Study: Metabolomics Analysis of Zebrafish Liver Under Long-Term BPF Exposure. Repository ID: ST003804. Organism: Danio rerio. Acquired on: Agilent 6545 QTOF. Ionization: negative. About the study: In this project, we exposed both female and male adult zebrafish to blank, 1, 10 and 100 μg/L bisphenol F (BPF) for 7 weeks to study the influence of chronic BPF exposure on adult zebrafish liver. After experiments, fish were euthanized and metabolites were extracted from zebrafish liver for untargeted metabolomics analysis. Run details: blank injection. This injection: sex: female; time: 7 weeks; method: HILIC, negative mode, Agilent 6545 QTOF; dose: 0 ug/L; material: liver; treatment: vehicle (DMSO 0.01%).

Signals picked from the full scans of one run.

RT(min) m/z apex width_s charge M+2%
6.76 688.172 1.7e3 7 - -
6.76 424.034 1.0e3 5 - -
6.76 517.164 6.5e2 5 - -
6.76 324.095 5.3e2 5 - -
6.78 346.057 1.4e4 7 1 -
6.78 132.042 4.7e2 5 - -
6.79 453.102 2.5e3 7 1 -
6.79 188.964 2.0e3 6 - -
6.79 266.941 1.6e3 6 - -
6.79 531.079 7.5e2 5 - -
6.81 653.140 7.8e2 6 - -
6.81 648.193 5.0e2 6 - -
6.83 110.987 6.5e3 7 - -
6.83 78.960 3.3e3 8 - -
6.83 418.070 1.5e3 6 - -
6.83 221.067 9.1e2 20 - -
6.86 306.078 1.1e5 9 1 2
6.86 174.090 4.1e3 8 - -
6.86 613.161 1.3e3 8 - -
6.86 152.536 7.0e2 7 - -
6.88 131.084 1.9e3 8 - -
6.88 272.090 4.8e2 6 - -
6.89 214.050 1.2e3 9 - -
6.89 258.039 4.9e2 5 - -
6.91 488.163 2.9e3 10 1 -
6.93 662.102 6.4e3 8 1 5
6.93 540.054 1.8e3 8 - -
6.93 102.057 1.8e3 11 - -
6.93 969.185 4.6e2 5 - -
6.94 128.037 1.0e3 11 - -
6.96 146.047 4.7e4 11 1 1
6.96 281.046 2.4e3 8 - -
6.96 293.100 6.7e2 7 - -
6.96 267.073 5.2e2 8 - -
6.98 268.050 1.9e3 6 - -
6.99 174.042 3.8e3 7 - -
6.99 252.019 1.3e3 6 - -
7.01 320.012 1.7e3 6 - -
7.01 194.907 8.2e2 6 - -
7.03 224.025 2.5e3 4 - -
7.03 172.959 2.0e3 5 - -
7.06 166.016 5.7e2 8 - -
7.06 115.005 5.4e2 9 - -
7.08 132.031 4.6e4 8 1 -
7.08 88.042 2.0e3 8 - -
7.08 134.048 6.4e2 10 - -
7.13 244.061 4.5e4 7 1 1
7.13 96.971 3.7e4 8 - -
7.13 228.066 3.2e3 8 - -
7.13 95.963 3.1e3 8 - -
7.13 122.987 2.9e3 8 - -
7.13 168.044 1.2e3 9 - -
7.13 548.191 1.0e3 7 - -
7.13 427.126 9.0e2 7 - -
7.13 152.013 7.4e2 8 - -
7.13 365.125 5.4e2 7 - -
7.13 731.257 5.0e2 5 - -
7.14 182.060 1.0e4 8 1 -
7.14 78.960 5.3e3 8 - -
7.14 167.037 1.8e3 8 - -
7.14 123.995 1.2e3 8 - -
7.14 280.037 1.1e3 7 - -
7.14 200.070 5.3e2 6 - -
7.16 117.021 6.7e3 6 - -
7.16 154.063 1.7e3 13 - -
7.18 103.005 8.6e2 10 - -
7.19 167.998 1.2e3 8 - -
7.22 171.007 5.3e3 7 - -
7.26 558.066 4.5e3 7 1 -
7.26 147.031 3.3e3 9 - -
7.27 145.015 1.1e4 8 1 -
7.27 101.025 2.9e3 8 - -
7.27 675.176 6.4e2 5 - -
7.29 323.029 2.4e3 9 - -
7.29 649.184 8.3e2 6 - -
7.31 172.959 9.2e2 9 - -
7.36 168.992 9.3e2 7 - -
7.36 240.019 5.5e2 10 - -
7.36 194.907 5.4e2 9 - -
7.37 487.101 8.3e2 8 - -
7.39 606.076 2.0e4 7 1 3
7.41 179.057 9.3e2 18 - -
7.42 503.163 1.6e4 16 1 3
7.42 341.110 6.9e3 18 1 -
7.42 425.130 1.2e3 18 - -
7.42 383.120 9.3e2 17 - -
7.44 426.023 5.5e3 9 1 -
7.44 161.047 4.0e3 18 1 -
7.44 210.030 2.0e3 8 - -
7.44 443.141 1.1e3 18 - -
7.44 549.168 6.8e2 18 - -
7.47 347.041 2.7e4 8 1 1
7.47 851.209 8.6e2 7 - -
7.52 229.013 1.4e3 9 - -
7.52 613.140 6.9e2 6 - -
7.54 236.989 5.3e2 4 - -
7.56 445.017 7.2e2 6 - -
7.57 326.989 5.9e2 9 - -
7.59 123.981 5.7e2 11 - -
7.61 115.005 3.1e3 15 - -
